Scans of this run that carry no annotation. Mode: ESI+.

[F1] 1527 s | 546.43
strong (>30%): 236.1292 528.4471
medium (5-30%): 237.0919 290.2701 304.3461 394.2635 529.4742
weak (<5%): 151.8421 162.1037 168.1688 171.1691 183.0096 195.1468 210.9858 343.3245 368.3198 370.4135 384.3493 410.4397 425.3264 450.4680 468.4548

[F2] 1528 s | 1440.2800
strong (>30%): 811.8499 1330.8923 1352.9758 1372.4320 1378.8521 1396.9431 1402.3990 1403.7479 1417.4152 1421.4574 1422.5376
medium (5-30%): 809.8591 813.7035 1252.4913 1291.4265 1293.1851 1340.7808 1359.5674 1363.8596 1379.9559 1406.6279 1420.7297

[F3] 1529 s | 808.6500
strong (>30%): 480.5117 498.4783 528.4052 546.4626 547.4805
medium (5-30%): 478.4334 479.6646 481.4492 496.5131 499.5167 529.4047 530.5147 548.5264
weak (<5%): 236.1710 425.3582 531.3977 537.3712 549.6126 632.3918 672.6050 704.6281 790.6465

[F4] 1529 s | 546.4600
strong (>30%): 236.1332 528.4672 529.5447
medium (5-30%): 218.1866 237.2266 344.2537 370.3475
weak (<5%): 160.0274 169.0432 233.9601 289.7220 290.3430 303.3668 304.3292 330.0819 399.2073 408.2546 425.3179 450.3914 468.4351 477.6621 518.5583

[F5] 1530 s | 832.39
strong (>30%): 504.4880 522.4811 528.4255 546.4507 589.5257 815.5158
medium (5-30%): 259.1039 313.2961 333.2881 502.5012 505.4346 520.3825 521.6449 523.5396 529.4702 539.3294 547.4962 559.2507 571.5591 727.5803 728.5632 797.4531

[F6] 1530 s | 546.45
strong (>30%): 236.1757 528.3615 529.4219
medium (5-30%): 171.1324 201.1477 225.1837 237.1105 290.2551 370.2760 410.2862
weak (<5%): 152.8408 155.1800 269.0023 330.1415

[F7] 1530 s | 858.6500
strong (>30%): 528.4111 529.4506 530.4260 546.4106 547.4333 548.4424
medium (5-30%): 531.5195 549.4549
weak (<5%): 236.1235 425.1389 426.2784 600.5722 601.6188 640.7448 680.5652 681.6146 682.6888 722.8056 747.5718 748.5706 749.5596 779.6308

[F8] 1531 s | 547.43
strong (>30%): 236.1292 528.4709 529.4653
medium (5-30%): 162.1581 170.9904 237.2947 330.2508 354.1583 370.2303 384.3312 436.4198 437.4431 476.4246 530.5480
weak (<5%): 165.0491 197.1784 290.3397 303.2971 332.3396 357.3174 368.2894 396.2975

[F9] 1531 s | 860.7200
strong (>30%): 528.4764 529.4744 530.4744 531.4484 546.4331 547.4986 548.4793 549.4493
medium (5-30%): 532.4865 550.4856 583.2890 603.4551 709.6309 749.6620
weak (<5%): 426.3146 533.4893 600.4274 602.5569 641.6209 643.5756 695.5666 748.5221

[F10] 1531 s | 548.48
strong (>30%): 236.1017 237.2726 529.5428 530.4982 531.3753
medium (5-30%): 291.2311 319.3734 370.1795 381.8999 383.4376 397.3661 436.4324 437.4246 477.3286
weak (<5%): 168.0863 171.1031 195.7726 238.1286 332.2932 356.1997 368.1944 385.1951

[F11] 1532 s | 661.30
strong (>30%): 291.2150 335.2231 535.3428 605.4266 617.5479
medium (5-30%): 220.9615 235.0487 255.0165 261.2076 265.2592 279.1718 299.2992 305.0844 309.1602 319.1567 323.0636 343.3014 352.8477 442.2702 529.3732 549.3672 573.4423

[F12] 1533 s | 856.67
strong (>30%): 528.3680 546.4340 547.5048
medium (5-30%): 529.3954
weak (<5%): 236.1358 260.2076 425.4636 452.4395 478.3439 518.4174 544.3471 586.4935 600.5306 640.4021 654.6288 668.6227 678.5144 680.5081 692.5330 708.5915 720.6177 778.6633

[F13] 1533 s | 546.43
strong (>30%): 236.0616 528.4684
medium (5-30%): 185.0587 195.0463 237.0615 410.3643 529.4615
weak (<5%): 154.9785 162.1117 169.1666 172.9019 210.1121 218.0574 225.0609 290.1416 371.1891 383.3984 385.3798 408.3192 422.1393 425.4281 518.6764

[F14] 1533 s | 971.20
strong (>30%): 695.5578 696.5384 952.4322
medium (5-30%): 748.6597 913.7004 934.5484 951.6943 953.4593
weak (<5%): 672.4338 830.6783 888.8239 892.9880 909.9091 911.6351 924.6536 925.4131 926.2798 937.3366 944.6453 954.2317 958.9973 963.2643

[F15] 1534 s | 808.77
strong (>30%): 480.4036 498.4323 528.4062 546.4095 547.4201
medium (5-30%): 478.3656 479.3346 481.4611 496.3723 497.4317 499.4962 529.4060 530.5135 548.4270
weak (<5%): 236.1527 377.2391 531.4585 537.3233 549.6212 552.4512 555.3456 791.2026

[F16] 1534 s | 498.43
strong (>30%): 236.1462 480.4380
medium (5-30%): 237.0486 481.4162
weak (<5%): 145.1469 147.0854 208.1355 215.1752 218.0508 283.8685 290.1628 376.3860

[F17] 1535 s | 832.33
strong (>30%): 313.3206 539.2789 546.3902 571.5271 589.5101 815.4643
medium (5-30%): 241.1319 259.2815 331.2117 333.3588 502.5052 504.3967 520.4113 521.4443 522.4744 523.3332 528.4680 547.4579 559.2338 797.4974
weak (<5%): 529.4995 728.6870

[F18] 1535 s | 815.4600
strong (>30%): 589.4448
medium (5-30%): 241.2742 259.1693 313.3112 333.3880 539.3729 559.3101 571.6031 761.3557 779.5289 797.5615
weak (<5%): 301.1164 315.3423 349.1854 425.4904 449.2166 465.3704 485.3568 547.6976 577.1955 588.7997 806.1093

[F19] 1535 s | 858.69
strong (>30%): 528.4232 529.4180 530.5027 546.4126 547.4863 548.4473
medium (5-30%): 531.5803 549.5087
weak (<5%): 410.3391 425.3464 478.2205 532.8241 583.3908 587.4999 600.4694 601.5578 746.5646 747.5554 748.6463 749.7359 779.7396 780.6371

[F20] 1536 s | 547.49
strong (>30%): 236.1368 528.5084 529.4316
medium (5-30%): 166.8549 237.1291 293.2740 437.3548 530.4374
weak (<5%): 157.1630 211.0933 234.1988 290.1980 330.1832 332.1567 358.3062 368.1915 371.4464 394.3579 396.3699 425.4315 432.4100 506.5347

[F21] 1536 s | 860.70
strong (>30%): 528.4166 529.4364 530.4077 531.4133 546.3856 547.4559 548.4290 549.4506
medium (5-30%): 532.4525 550.4590 583.3500 584.3834 603.3728
weak (<5%): 478.4152 601.6122 602.5141 604.4572 680.4985 748.6005 749.5809 780.7139 858.7864

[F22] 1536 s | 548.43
strong (>30%): 236.1548 529.5615 530.4196 531.4982
medium (5-30%): 200.1852 237.2442 238.1915 290.2077 398.3998 436.2825 528.8542
weak (<5%): 154.8970 168.9820 175.1813 231.9286 291.2809 354.3016 370.3348 383.2033 386.4387 409.3035 438.4739

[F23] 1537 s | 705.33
strong (>30%): 291.2887 335.1164 617.1981
medium (5-30%): 235.1643 247.2127 255.1478 261.0811 265.1306 279.1035 299.2709 309.2056 317.3115 323.2615 353.1919 397.3718 441.0883 469.4167 535.2407 573.3295 579.3788 661.3489 687.2134

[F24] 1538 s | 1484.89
strong (>30%): 856.6364 857.6657
medium (5-30%): 858.6898
weak (<5%): 859.6496 1397.0320 1448.5988

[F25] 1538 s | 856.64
strong (>30%): 528.4229 546.4077
medium (5-30%): 529.3799 547.5170
weak (<5%): 236.1397 276.0645 332.3457 393.2061 424.3401 425.4803 426.9225 464.5634 492.5229 532.5197 599.2877 600.4535 640.4529 668.6281 680.5824 708.7849 747.0705 761.5855

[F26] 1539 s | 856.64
strong (>30%): 528.4255 546.3967 547.3826
medium (5-30%): 529.5180
weak (<5%): 260.1630 332.1672 410.3542 425.4132 478.3395 518.4462 572.4911 600.5428 601.4538 628.5298 678.5830 680.6045 692.4556 720.6719 746.5771 748.6418

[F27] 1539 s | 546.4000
strong (>30%): 236.0976 528.4974 529.3959
medium (5-30%): 200.1302 290.2308 344.1110 368.3483 468.5561
weak (<5%): 162.2085 222.0381 234.1072 237.2144 329.9778 358.4127 370.2502 408.4958 410.4467 422.4427 425.3251 436.2685 438.3690 476.1829

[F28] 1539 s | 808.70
strong (>30%): 480.4401 496.4925 497.4521 498.4624 528.4255 529.4247 546.4062 547.4456
medium (5-30%): 285.2247 478.3553 479.5054 481.4018 499.4648 530.4406 537.2704 548.4996 555.3033
weak (<5%): 311.3174 511.2013 581.4197 632.6385 790.0076

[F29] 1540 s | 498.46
strong (>30%): 236.1243 480.4870
medium (5-30%): 144.0900 237.2577 337.7166 479.3463 481.5653
weak (<5%): 141.0105 163.0476 178.1920 218.0729 228.1409 238.0357 378.3104

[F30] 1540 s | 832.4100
strong (>30%): 313.2214 539.4127 571.6005 589.4670 815.4381
medium (5-30%): 241.1981 259.2242 331.0849 333.2583 485.3542 502.2852 504.4070 520.4686 522.4694 528.4490 546.3988 547.4119 559.3329 797.4841
weak (<5%): 521.3906 523.3178 529.5677

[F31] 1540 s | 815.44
strong (>30%): 589.4307
medium (5-30%): 241.2043 259.1712 539.3898 559.3685 571.4553 761.5781 779.5324 797.4891
weak (<5%): 333.2759 351.0895 413.4033 467.4435 485.3865 519.2922 546.5007 577.3235 587.4676 613.4317 663.3514 679.3088 743.3705

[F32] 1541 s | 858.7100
strong (>30%): 528.4465 529.4151 546.4125 547.4421 548.4808
medium (5-30%): 530.4473 549.4415 747.5943
weak (<5%): 425.4310 426.3361 518.4084 531.5072 583.3888 600.4604 601.4628 602.4777 603.3834 681.5489 693.5844 748.5247 779.7494 780.7016

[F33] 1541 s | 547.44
strong (>30%): 236.1561 528.4925 529.5198
medium (5-30%): 237.2143 330.9081 370.2809 396.2494 425.4199 436.3843 530.5897
weak (<5%): 169.0649 173.1742 201.2234 290.2212 292.2603 323.1105 332.2109 382.1127 383.4423 437.1652 477.5191 519.2188

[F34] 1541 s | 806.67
strong (>30%): 478.4139 496.3892 528.3959 546.4208
medium (5-30%): 476.4430 479.5170 494.4291 497.4992 529.4781 530.4890 547.4983 548.4009
weak (<5%): 236.1227 285.2877 425.2729 511.3405 549.3772 630.3974 658.5388 771.4437 779.0933 789.5955

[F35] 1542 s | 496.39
strong (>30%): 236.1886 478.2929
medium (5-30%): 143.9826 237.2276 335.3966 479.4315
weak (<5%): 145.0168 158.9635 177.2111 200.1836 215.2500 232.2252 247.2662 290.2328 304.0956 346.2857 369.9162 375.1170 376.4197 386.3346 387.2190

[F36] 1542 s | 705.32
strong (>30%): 291.2915 335.2435 579.2972 661.4096
medium (5-30%): 193.0003 217.1583 221.1370 235.0277 247.2693 255.1519 265.1878 279.1650 289.2820 299.1835 309.1664 317.2888 322.9438 353.1573 441.3645 529.4050 573.3695 617.2430

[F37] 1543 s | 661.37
strong (>30%): 291.3249 573.2941 605.4838
medium (5-30%): 221.2229 235.0953 265.1769 279.1333 292.3362 299.0626 309.2279 323.1287 335.2371 343.1878 353.3259 379.1604 491.3270 535.3680 545.1721 549.3666 606.4296 617.3143 644.0380

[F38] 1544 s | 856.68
strong (>30%): 528.4039 546.4373
medium (5-30%): 529.4836 547.4480 600.4965
weak (<5%): 425.3608 478.4760 518.4456 532.4947 572.4317 586.5408 614.5135 640.6071 678.4300 680.6177 692.5413 706.5829 707.6182 720.4550 746.5926 747.6695 778.6136

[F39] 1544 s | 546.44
strong (>30%): 236.1650 528.4706
medium (5-30%): 195.1582 237.1858 290.1696 529.4876
weak (<5%): 162.0272 181.1546 209.1351 229.2131 330.3499 368.2320 382.2402 396.2481 408.3568 410.4234 422.4887 425.4734 436.4509 450.1913 468.2685 469.4955

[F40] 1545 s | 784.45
strong (>30%): 285.2584 313.2494 511.2490 523.4868 539.3188
medium (5-30%): 286.3134 311.3248 456.3912 465.2700 474.4794 512.2927 513.3756 521.4083 522.4401 528.4456 529.5022 538.4465 540.1848 541.0612 546.3461 547.3795 749.5012

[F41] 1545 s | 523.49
strong (>30%): 211.1733 239.1130
medium (5-30%): 164.0238 193.1640 221.2395 285.2648 286.1390 390.3020
weak (<5%): 220.2309 505.4390

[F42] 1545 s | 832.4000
strong (>30%): 313.2938 539.3992 571.5930 589.5739 815.4269
medium (5-30%): 241.2221 259.1612 333.3424 485.2957 502.4233 504.5097 520.4595 522.4646 528.3871 529.4429 546.4246 547.5091 559.3625 588.8814 797.4636
weak (<5%): 331.2060 521.5421

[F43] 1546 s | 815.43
strong (>30%): 589.5462
medium (5-30%): 241.2859 259.2373 313.1136 333.3090 539.3677 559.2209 571.5692 797.5580
weak (<5%): 274.9614 351.3840 441.2910 449.3730 465.2003 467.3347 485.2178 541.2255 577.2500 587.5945 613.6611 779.6166 807.3439

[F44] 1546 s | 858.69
strong (>30%): 528.4235 529.3929 546.4440 547.4657 548.3971
medium (5-30%): 530.4628 549.4603 747.5901
weak (<5%): 478.3802 531.5678 532.5127 583.4116 600.5451 601.6133 603.4099 614.3167 641.6107 692.5466 707.5439 708.5115 746.5884 748.7506

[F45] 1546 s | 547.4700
strong (>30%): 236.1848 528.3897 529.4086 530.4659
medium (5-30%): 200.1629 211.2097 237.1726 290.1046 291.2062 331.2249 344.2921 371.4433 382.2583 383.2166 396.4630 436.1855 437.4913 470.3898
weak (<5%): 151.9737 255.2779 370.3350 426.4330

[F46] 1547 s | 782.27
strong (>30%): 285.2063 311.3366 472.4138 511.2866 521.4211 528.4299 537.3692 546.4594
medium (5-30%): 454.4875 473.4875 529.4882 539.2925 547.5172 747.5507 764.6353 765.4641
weak (<5%): 351.3596 437.2152 453.7617 455.5472 555.2823 763.8826

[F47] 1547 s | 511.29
strong (>30%): 211.2512 229.2527 285.2316
medium (5-30%): 191.0284 265.0153 327.3877 369.2188 475.1090
weak (<5%): 151.0579 172.8830 193.1667 209.2144 283.3124 493.3109

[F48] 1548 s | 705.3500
strong (>30%): 291.3293 335.2720 661.3740
medium (5-30%): 220.9190 235.1267 247.2715 261.2107 265.0811 279.1281 289.3251 299.2337 305.2321 309.0106 317.3338 353.2491 397.3694 441.2519 469.2720 485.3859 573.3667 579.1374 617.3860

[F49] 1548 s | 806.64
strong (>30%): 478.3329 496.4324 528.4245 546.4222 547.4348
medium (5-30%): 476.4103 479.4350 494.3070 497.5002 511.2332 529.4210 530.4003 548.5421 788.4099
weak (<5%): 236.1236 285.2501 425.3525 545.3192 549.4737 561.1891 630.7478 771.5164

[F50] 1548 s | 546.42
strong (>30%): 236.1941 528.5063 529.4843
medium (5-30%): 162.0404 237.3008 285.3294
weak (<5%): 157.0502 159.1640 215.9010 217.1317 243.2182 253.2722 261.1993 267.2162 290.3323 330.2780 370.4519 385.3536 429.1609 438.4355 450.3846 471.3793

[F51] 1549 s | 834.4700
strong (>30%): 313.2699 539.2791 589.4379 590.4674 815.3915 816.3673 817.3648
medium (5-30%): 259.1974 260.2222 314.3675 333.2540 504.3451 522.4181 540.3277 546.4286 559.2714 560.2596 561.2947 571.5012 572.5203 573.4565 591.4209

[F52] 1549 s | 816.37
strong (>30%): 589.4335 590.4554
medium (5-30%): 241.1943 259.1697 260.1687 313.2904 314.2429 539.4254 559.2690 571.5882 797.5364 798.5450
weak (<5%): 485.2844 540.4221 541.2969 560.2556 572.6461 577.5549 591.4089 761.4808 779.4294 780.4620

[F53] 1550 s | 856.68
strong (>30%): 528.4346 546.4587
medium (5-30%): 529.4023 547.4509 600.5663 746.6188
weak (<5%): 425.4030 464.4802 478.3302 492.2872 518.4478 532.5573 586.5504 614.6002 640.5226 678.5870 692.4850 706.4808 747.5817 778.6318 779.5992 786.5139

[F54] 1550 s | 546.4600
strong (>30%): 236.2076 528.4272
medium (5-30%): 171.0995 237.1112 290.1946 382.3649 396.3693 436.3191 469.5319 529.3619
weak (<5%): 183.1256 185.1274 187.1655 218.2092 226.9570 291.2284 368.2089 370.1487 384.2585 398.0771 437.1971 518.3758

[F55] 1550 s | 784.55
strong (>30%): 285.2585 286.3214 313.3309 511.2854 512.3159 522.4929 523.5632 539.3116
medium (5-30%): 311.2996 312.2930 456.4891 513.3783 521.5140 528.4889 537.2980 538.4443 540.5667 546.3616 547.6042 748.4770 749.5120 766.2861

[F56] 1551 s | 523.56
strong (>30%): 211.1005 237.2830 238.1502 239.1485 285.1684
medium (5-30%): 221.1753 247.2458 275.2487 293.1241 313.0906 448.3890
weak (<5%): 150.0845 151.9678 163.1076 164.9722 176.8186 194.0062 219.2219 236.1437 295.2774 311.1235

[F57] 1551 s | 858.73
strong (>30%): 528.4892 529.4572 546.3995 547.4347 548.4777
medium (5-30%): 530.4243 549.4877 601.4892 693.6277 706.6578 707.4766 747.5434
weak (<5%): 426.3267 531.4916 545.7971 600.4323 602.5017 603.4013 694.5006 748.5474 749.6711 779.6870

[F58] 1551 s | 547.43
strong (>30%): 236.1842 528.3942 529.3612
medium (5-30%): 218.0732 237.1277 290.2779 291.1814 383.1405 396.3342 397.4341 410.9054 437.3804 530.4249
weak (<5%): 155.0846 164.9427 186.0781 199.9617 344.1345 371.2568 382.2776 452.5386 518.9087

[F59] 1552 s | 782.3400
strong (>30%): 285.2123 311.2532 511.2614 521.4686 537.2568
medium (5-30%): 472.4299 539.4149 546.4189 747.5123 765.3802
weak (<5%): 237.2658 303.0202 329.1902 437.1716 454.3939 463.2443 473.4390 528.4402 529.4501 547.4123 555.2773 764.0122

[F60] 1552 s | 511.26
strong (>30%): 211.0389 229.2109 285.3052
medium (5-30%): 190.9991 265.0527 327.2009 369.4124 493.1751
weak (<5%): 139.0658 208.8105 227.1102 246.9960 393.2760

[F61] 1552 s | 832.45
strong (>30%): 313.2332 539.2715 589.4034 815.2578
medium (5-30%): 241.2618 259.2762 331.1713 333.2101 502.3969 520.4241 522.5241 528.3776 546.3829 547.5243 559.2420 571.5038 797.4260 813.4816
weak (<5%): 311.2717 485.2477 504.4047 587.5143

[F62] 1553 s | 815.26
strong (>30%): 259.2048 589.5386
medium (5-30%): 241.1081 313.3057 333.3251 465.0414 539.2521 559.2345 571.5970 588.4754 743.3328 779.6761 797.5081
weak (<5%): 311.3552 312.3076 441.3521 467.2841 541.4405 587.4247 613.6843 761.2665 804.8358

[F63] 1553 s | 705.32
strong (>30%): 291.2795 579.2158 617.3193 661.3980
medium (5-30%): 219.1138 235.1514 247.2719 255.1670 265.2037 279.2355 289.3209 299.2075 317.3065 323.0202 335.2331 343.2175 353.1920 387.3195 397.2801 485.2054 529.2155 599.3958

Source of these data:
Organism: Pelagomonas sp.
Acquired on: LTQ XL
Study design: Total lipid extracts of five marine eukaryotic phytoplankton cultures were profiled by intact polar lipid mass spectrometry in positive mode. The design compares lipid profiles across different phytoplankton species, with one Pelagomonas culture grown without iron.
Preparation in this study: Total lipid extracts of phytoplankton cultures analysed by LC-MS on an LTQ XL in positive ion mode.
Method: LTQ XL, positive mode
Extract: total lipid extract
Strain: CCMP1756
Medium: iron-free medium
Study: Eukaryotic marine phytoplankton cultures total lipid extracts positive mode
